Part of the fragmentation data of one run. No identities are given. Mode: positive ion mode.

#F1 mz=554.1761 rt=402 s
* [372.0980,53]
* [371.0988,87]
* [356.0708,34]
* [355.0699,85]
* [301.0573,20]
* [299.0601,96]
* [297.0827,19]
* [285.0090,70]
* [283.0243,27]
* [281.0471,21]
* [227.0202,21]
* [226.0392,21]
* [225.0404,88]
* [223.0609,100]

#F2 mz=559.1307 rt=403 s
* [559.1326,100]
* [545.4261,2]
* [505.1164,2]
* [373.1029,4]
* [358.0626,2]
* [357.0732,4]
* [355.0634,2]
* [302.0634,2]
* [301.0725,2]
* [300.0579,3]
* [299.0922,2]
* [225.0582,2]
* [224.0592,2]
* [223.0618,4]

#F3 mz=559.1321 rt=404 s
* [559.1302,100]
* [498.2917,7]
* [418.8318,7]
* [401.9749,6]
* [360.1780,8]
* [352.2311,7]
* [348.7681,8]
* [345.1192,10]
* [340.7504,8]
* [300.0600,10]
* [299.0743,7]
* [288.9229,10]
* [272.1640,12]
* [195.0221,8]

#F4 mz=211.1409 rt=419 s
* [211.1408,100]
* [183.1456,11]
* [139.1301,10]
* [135.1102,8]
* [114.0829,7]
* [98.0504,10]
* [86.0861,14]

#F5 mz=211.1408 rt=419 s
* [211.1407,100]
* [165.0878,5]
* [154.0620,8]
* [151.0628,6]
* [138.1212,6]
* [98.0552,6]
* [86.0906,10]

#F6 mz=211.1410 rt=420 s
* [211.1401,100]
* [193.1908,5]
* [189.0228,6]
* [189.0067,5]
* [183.1509,11]
* [163.9765,10]
* [136.1209,5]
* [135.9651,6]
* [114.0826,13]
* [98.0509,6]
* [86.0869,21]

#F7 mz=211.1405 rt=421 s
* [211.1398,100]
* [183.1504,8]
* [175.0210,3]
* [164.0393,11]
* [138.1302,6]
* [114.0858,5]
* [113.0654,9]
* [112.0193,7]
* [111.0350,5]
* [98.0515,8]
* [86.0924,9]

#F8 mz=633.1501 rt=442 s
* [633.1502,100]
* [432.0699,1]
* [373.1011,4]
* [372.1040,2]
* [371.1027,2]
* [357.0665,3]
* [356.0712,1]
* [355.0744,3]
* [301.0578,2]
* [299.0631,2]
* [266.9927,2]
* [225.0631,1]
* [225.0426,2]
* [223.0592,2]

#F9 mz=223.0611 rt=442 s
* [209.9450,39]
* [209.0013,100]
* [207.0410,57]
* [204.0809,55]
* [201.9612,55]
* [191.9949,39]
* [191.0205,32]
* [190.9999,48]
* [169.0306,48]
* [164.9447,39]
* [137.9550,45]
* [75.0186,70]

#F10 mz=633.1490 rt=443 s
* [633.1495,100]
* [431.0696,2]
* [374.1025,2]
* [373.0968,3]
* [361.0312,2]
* [358.0570,2]
* [357.0705,3]
* [356.0698,2]
* [355.0653,2]
* [287.0100,1]
* [285.0046,2]
* [268.9903,2]
* [225.0405,2]
* [223.0515,2]

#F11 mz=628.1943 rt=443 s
* [446.1182,27]
* [373.0974,28]
* [371.0993,100]
* [357.0764,41]
* [356.0692,29]
* [355.0575,46]
* [299.0627,33]
* [297.0795,35]
* [286.0024,40]
* [285.0086,48]
* [281.0549,37]
* [225.0412,93]
* [224.0659,34]
* [223.0566,48]

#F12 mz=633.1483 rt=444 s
* [633.1509,100]
* [608.3366,7]
* [591.3867,7]
* [540.8101,10]
* [516.8012,7]
* [463.9628,7]
* [431.2635,8]
* [286.0230,6]
* [285.0128,11]
* [284.0543,6]
* [263.8282,7]
* [232.8799,8]
* [220.0976,7]
* [180.9887,9]

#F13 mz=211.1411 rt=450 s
* [211.1416,100]
* [183.1386,8]
* [168.1245,5]
* [151.0355,4]
* [138.1206,7]
* [138.0494,4]
* [135.1107,5]
* [130.9485,6]
* [127.0639,5]
* [124.0666,8]
* [121.0550,5]
* [113.0522,9]
* [87.0911,13]
* [86.0892,6]

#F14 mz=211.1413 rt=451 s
* [211.1403,100]
* [209.1279,8]
* [167.0619,4]
* [154.0706,10]
* [137.0584,7]
* [136.1161,9]
* [120.0494,8]
* [98.0506,5]
* [87.0888,5]
* [86.0872,44]

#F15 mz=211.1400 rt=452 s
* [211.1420,100]
* [185.1548,2]
* [184.1311,3]
* [183.1436,12]
* [165.1155,3]
* [165.0928,4]
* [160.9665,4]
* [154.0678,4]
* [154.0512,6]
* [100.0732,5]
* [98.0547,4]
* [86.0872,11]

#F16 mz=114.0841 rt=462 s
* [114.0851,100]
* [108.0020,14]
* [103.9416,8]
* [92.9444,22]
* [89.9939,10]

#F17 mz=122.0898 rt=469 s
* [122.0902,40]
* [105.0621,100]
* [93.9507,8]
* [82.0585,9]
* [79.0445,5]

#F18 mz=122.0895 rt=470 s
* [122.0930,20]
* [106.0668,11]
* [105.0624,100]
* [105.0130,6]
* [104.9841,5]
* [79.0482,4]

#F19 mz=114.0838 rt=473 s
* [114.0818,100]
* [99.9233,9]
* [96.0640,7]
* [89.9890,14]
* [74.9338,10]

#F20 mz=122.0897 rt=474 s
* [122.0916,21]
* [106.9058,5]
* [105.0615,100]
* [94.0413,5]

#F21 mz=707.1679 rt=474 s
* [707.1664,100]
* [447.1216,5]
* [431.0930,2]
* [373.0963,3]
* [372.1001,7]
* [371.1111,2]
* [358.0751,3]
* [355.0731,2]
* [300.0555,4]
* [299.0653,3]
* [287.0024,3]
* [225.0360,6]
* [209.0144,3]
* [91.0497,3]

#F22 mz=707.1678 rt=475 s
* [707.1682,100]
* [431.0990,2]
* [430.0902,2]
* [373.1017,5]
* [372.0992,4]
* [371.1021,3]
* [357.0680,2]
* [356.0662,3]
* [355.0696,2]
* [299.0621,3]
* [226.0438,2]
* [225.0581,2]
* [225.0368,3]
* [223.0619,2]

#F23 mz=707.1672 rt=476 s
* [707.1682,100]
* [447.1004,2]
* [431.0930,2]
* [430.0915,2]
* [373.0951,4]
* [372.0993,4]
* [371.0980,3]
* [357.0694,2]
* [355.0655,2]
* [300.0610,2]
* [299.0623,3]
* [287.0051,2]
* [225.0407,3]
* [223.0608,4]

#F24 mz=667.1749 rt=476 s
* [489.0648,23]
* [431.0897,27]
* [430.0806,38]
* [429.0864,100]
* [361.0230,41]
* [360.0260,43]
* [359.0273,80]
* [355.0749,41]
* [341.0166,22]
* [299.0607,59]
* [268.9779,39]
* [239.0888,54]
* [168.0538,21]
* [149.0433,32]

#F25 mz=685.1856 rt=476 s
* [446.1051,24]
* [431.0880,31]
* [430.0907,31]
* [429.0809,61]
* [371.0990,41]
* [356.0655,45]
* [355.0724,26]
* [299.0605,56]
* [285.0074,56]
* [267.9939,26]
* [225.0412,100]
* [223.0597,34]
* [207.0267,37]
* [149.0381,24]

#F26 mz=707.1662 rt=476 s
* [707.1692,100]
* [705.4716,5]
* [485.9414,3]
* [436.2916,3]
* [373.0986,4]
* [372.1074,5]
* [371.1036,6]
* [360.0237,5]
* [357.0659,9]
* [355.0720,4]
* [300.0693,4]
* [268.9721,3]
* [267.1104,3]
* [223.0600,6]

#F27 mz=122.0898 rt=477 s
* [122.0903,23]
* [116.9722,7]
* [106.0624,4]
* [105.0621,100]

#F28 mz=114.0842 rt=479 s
* [114.0855,100]
* [110.0082,6]
* [108.0001,7]
* [99.9958,6]
* [99.0045,7]
* [96.0745,4]
* [90.9914,6]

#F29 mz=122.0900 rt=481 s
* [122.0910,26]
* [106.0673,20]
* [105.0629,100]
* [79.0481,4]

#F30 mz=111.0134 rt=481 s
* [109.0130,14]
* [107.0036,6]
* [106.0077,30]
* [97.9997,15]
* [97.0026,100]
* [89.9927,6]
* [87.9964,41]
* [78.9926,9]

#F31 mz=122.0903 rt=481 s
* [122.0908,30]
* [106.0672,12]
* [105.0625,100]

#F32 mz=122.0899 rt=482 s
* [122.0885,19]
* [105.0625,100]

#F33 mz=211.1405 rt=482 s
* [211.1429,100]
* [183.1473,12]
* [168.1351,5]
* [154.0668,8]
* [138.1222,6]
* [119.0434,6]
* [98.0521,6]
* [86.0861,13]

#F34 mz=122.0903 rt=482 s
* [122.0889,14]
* [106.0674,14]
* [105.0623,100]
* [103.0443,5]
* [83.0525,6]
* [79.0449,5]

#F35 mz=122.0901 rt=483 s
* [122.0906,25]
* [112.0275,5]
* [106.0615,6]
* [105.0613,100]
* [77.0348,7]

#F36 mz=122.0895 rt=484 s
* [122.0878,8]
* [105.0629,100]
* [79.0466,6]

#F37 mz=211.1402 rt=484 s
* [211.1411,100]
* [193.0625,6]
* [192.1099,6]
* [182.9760,7]
* [168.1388,9]
* [153.1461,4]
* [151.1429,9]
* [123.0763,7]
* [114.0842,6]
* [109.0932,6]
* [98.0530,12]
* [86.0871,6]

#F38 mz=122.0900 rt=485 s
* [122.0911,33]
* [106.0663,13]
* [105.0620,100]
* [97.9985,5]

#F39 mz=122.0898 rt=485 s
* [122.0898,35]
* [106.0657,12]
* [105.0621,100]
* [103.0458,5]
* [79.0488,4]

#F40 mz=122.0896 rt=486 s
* [122.0893,20]
* [106.0670,15]
* [105.0629,100]
* [103.0454,4]

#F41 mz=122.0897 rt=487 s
* [122.0886,47]
* [107.0088,8]
* [105.0625,100]
* [103.0476,7]
* [79.0443,6]

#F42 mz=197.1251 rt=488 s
* [197.1244,100]
* [172.9377,11]
* [156.1726,10]
* [153.0592,8]
* [151.0727,10]
* [125.1251,14]
* [124.1079,21]
* [122.0922,14]
* [100.0672,11]
* [82.0574,13]

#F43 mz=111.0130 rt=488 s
* [111.0126,9]
* [109.0131,12]
* [106.0071,18]
* [101.0908,4]
* [100.0043,20]
* [98.0002,12]
* [97.0010,100]
* [95.0218,13]
* [88.9934,9]
* [87.9932,11]
* [86.9964,11]
* [79.9896,8]
* [78.9905,10]

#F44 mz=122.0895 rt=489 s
* [122.0902,23]
* [105.0625,100]
* [103.0454,6]
* [79.0424,7]

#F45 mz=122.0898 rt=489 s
* [122.0891,28]
* [106.0660,9]
* [105.0626,100]
* [79.0450,4]

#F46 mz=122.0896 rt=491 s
* [122.0897,30]
* [106.0639,10]
* [105.0626,100]
* [104.0906,4]
* [79.0443,8]

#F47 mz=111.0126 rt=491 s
* [111.0136,9]
* [107.0090,15]
* [106.0056,17]
* [97.9980,20]
* [97.0018,100]
* [88.9975,12]
* [87.9971,57]

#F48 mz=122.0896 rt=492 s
* [122.0905,59]
* [106.0712,6]
* [105.0623,100]
* [94.1080,5]

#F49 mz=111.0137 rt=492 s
* [109.0087,21]
* [106.0074,100]
* [100.9916,13]
* [97.9997,24]
* [97.0019,95]
* [96.0053,19]
* [88.9894,10]
* [87.9972,47]

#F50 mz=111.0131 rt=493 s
* [109.0148,6]
* [107.0050,13]
* [106.0067,36]
* [100.0050,12]
* [97.9964,18]
* [97.0024,100]
* [88.9928,16]
* [88.0338,8]
* [87.9965,28]
* [84.9861,4]

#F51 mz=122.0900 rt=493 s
* [122.0896,28]
* [106.0441,7]
* [105.0619,100]
* [79.0445,11]

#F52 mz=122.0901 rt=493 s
* [122.0894,37]
* [105.0630,100]
* [81.0618,5]
* [79.0433,10]

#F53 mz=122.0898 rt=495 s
* [122.0907,16]
* [106.0708,4]
* [105.0623,100]
* [103.0491,6]

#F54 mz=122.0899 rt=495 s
* [122.0899,34]
* [106.0636,10]
* [105.0625,100]
* [103.0444,5]

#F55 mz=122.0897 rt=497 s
* [122.0885,11]
* [106.0683,8]
* [105.0634,100]

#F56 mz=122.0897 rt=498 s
* [122.0876,30]
* [106.0675,17]
* [105.0629,100]
* [95.0402,5]

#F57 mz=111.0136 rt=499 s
* [106.0065,34]
* [105.9816,13]
* [97.0005,100]
* [92.9962,14]
* [88.0696,5]
* [87.9948,48]
* [83.9911,13]
* [81.9313,8]

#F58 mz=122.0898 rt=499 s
* [122.0891,29]
* [105.0625,100]
* [103.0438,11]

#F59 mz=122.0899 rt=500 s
* [122.0921,11]
* [106.0662,5]
* [105.0627,100]

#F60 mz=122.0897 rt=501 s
* [122.0898,17]
* [105.0621,100]

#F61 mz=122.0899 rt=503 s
* [122.0887,67]
* [105.0612,100]
* [103.0450,7]
* [79.0492,11]

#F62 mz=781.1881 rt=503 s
* [781.1858,100]
* [373.0998,9]
* [372.0989,9]
* [371.0996,15]
* [356.0681,10]
* [355.0677,3]
* [301.0567,3]
* [300.0631,3]
* [299.0593,6]
* [285.0096,3]
* [268.9899,4]
* [226.0591,3]
* [226.0342,3]
* [225.0394,4]

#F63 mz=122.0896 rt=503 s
* [122.0896,20]
* [105.0618,100]
* [103.0463,10]
* [79.0459,8]

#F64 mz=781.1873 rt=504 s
* [781.1872,100]
* [447.1173,4]
* [373.0977,8]
* [372.1003,6]
* [371.0990,10]
* [359.0304,3]
* [357.0686,4]
* [356.0671,5]
* [355.0694,5]
* [300.0592,4]
* [299.0636,7]
* [285.0086,4]
* [225.0407,6]
* [224.0604,3]

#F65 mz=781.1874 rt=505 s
* [781.1879,100]
* [445.1185,3]
* [430.0878,4]
* [373.0961,7]
* [372.1045,7]
* [371.0978,7]
* [357.0680,3]
* [356.0695,4]
* [355.0684,5]
* [300.0604,5]
* [299.0575,7]
* [285.0044,4]
* [225.0376,6]
* [223.0586,4]

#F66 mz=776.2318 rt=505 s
* [632.5684,46]
* [631.5702,100]
* [446.1281,22]
* [445.1119,30]
* [372.0975,33]
* [371.1003,80]
* [359.0275,32]
* [356.0660,20]
* [355.0705,48]
* [299.0611,63]
* [285.0056,22]
* [266.9979,26]
* [225.0416,37]
* [223.0584,49]

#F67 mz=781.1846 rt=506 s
* [781.1861,100]
* [446.1213,6]
* [431.0843,5]
* [429.0907,6]
* [373.0938,5]
* [372.0964,8]
* [371.0934,8]
* [357.0682,6]
* [356.0688,7]
* [355.0674,13]
* [299.0639,5]
* [285.0046,6]
* [225.0388,7]
* [223.0619,10]

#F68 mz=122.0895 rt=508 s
* [122.0892,16]
* [106.0788,4]
* [105.0625,100]

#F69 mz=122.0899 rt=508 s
* [122.0904,20]
* [106.0695,6]
* [105.0624,100]
* [98.9335,4]

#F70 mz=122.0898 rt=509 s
* [122.0892,26]
* [107.0527,5]
* [105.0627,100]

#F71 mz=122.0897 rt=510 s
* [122.0896,40]
* [105.0625,100]
* [103.0420,4]
* [79.0370,7]

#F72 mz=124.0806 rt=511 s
* [124.0798,100]
* [107.0661,4]
* [106.0667,12]
* [104.0464,3]
* [83.0520,14]
* [79.0470,10]

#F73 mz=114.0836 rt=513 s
* [114.0849,100]
* [111.0027,3]
* [92.9384,12]
* [79.0463,6]

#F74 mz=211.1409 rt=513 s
* [211.1406,100]
* [183.0514,6]
* [167.0719,7]
* [155.1503,12]
* [153.1629,10]
* [151.1450,8]
* [151.1034,8]
* [139.1085,6]
* [137.0651,7]
* [136.1207,9]
* [125.0869,9]
* [114.0853,7]
* [98.0540,15]
* [86.0885,13]

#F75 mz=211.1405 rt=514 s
* [211.1397,100]
* [195.1400,3]
* [183.1694,7]
* [183.1457,8]
* [168.0722,5]
* [141.0526,7]
* [123.0583,4]
* [114.0841,5]
* [86.0884,18]
* [84.0217,5]

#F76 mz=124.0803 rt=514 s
* [124.0802,100]
* [106.0643,7]
* [106.0410,5]
* [83.0527,7]

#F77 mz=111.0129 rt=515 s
* [107.0074,13]
* [106.0072,100]
* [100.0030,10]
* [97.9989,34]
* [97.0007,43]

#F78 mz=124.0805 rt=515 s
* [124.0796,100]
* [106.0606,4]
* [95.0288,5]
* [83.0538,3]

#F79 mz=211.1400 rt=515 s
* [211.1390,100]
* [183.1445,10]
* [171.1261,7]
* [168.9780,5]
* [165.0300,5]
* [152.1227,10]
* [114.0882,9]
* [86.0882,27]

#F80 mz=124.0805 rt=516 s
* [124.0808,100]
* [108.0401,5]
* [106.0660,11]
* [79.0462,4]

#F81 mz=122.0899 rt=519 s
* [122.0912,11]
* [106.0648,5]
* [105.0620,100]
* [79.0451,6]

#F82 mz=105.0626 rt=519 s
* [105.0626,100]
* [97.0024,7]

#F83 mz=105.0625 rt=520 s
* [105.0618,100]
* [79.0457,4]
* [77.0312,10]

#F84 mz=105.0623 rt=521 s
* [105.0638,100]
* [103.0450,16]
* [95.0404,9]
* [79.0445,11]

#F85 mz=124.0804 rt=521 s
* [124.0804,100]
* [106.0666,15]
* [84.0478,3]
* [83.0524,4]

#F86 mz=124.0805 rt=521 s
* [124.0805,100]
* [106.0632,5]
* [83.0542,3]
* [79.0427,3]

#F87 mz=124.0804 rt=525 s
* [124.0802,100]
* [108.0348,4]
* [107.0657,5]
* [106.0665,10]
* [104.0515,3]
* [84.0364,4]
* [83.0514,3]

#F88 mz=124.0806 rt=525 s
* [124.0798,100]
* [105.0685,4]
* [84.0368,4]

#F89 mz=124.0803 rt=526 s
* [124.0801,100]
* [107.0513,5]
* [106.0528,5]
* [105.0619,9]

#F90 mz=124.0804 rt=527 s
* [124.0800,100]
* [107.0568,4]
* [106.0648,15]
* [82.0430,5]
* [78.0204,6]

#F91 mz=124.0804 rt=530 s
* [124.0800,100]
* [106.0657,16]

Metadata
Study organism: Homo sapiens
Instrument: maXis
Study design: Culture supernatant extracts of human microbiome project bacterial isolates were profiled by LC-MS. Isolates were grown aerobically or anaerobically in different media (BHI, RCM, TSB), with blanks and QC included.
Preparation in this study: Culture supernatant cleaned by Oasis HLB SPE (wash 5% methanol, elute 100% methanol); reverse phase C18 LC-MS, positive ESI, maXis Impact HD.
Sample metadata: extract: SPE, 100% methanol elution; material: culture supernatant; strain: Enterococcus faecalis S613; setting: aerobic; method: C18 reverse phase, positive ESI, maXis Impact HD; medium: tryptic soy broth
Project: HMP cultures full set
Repository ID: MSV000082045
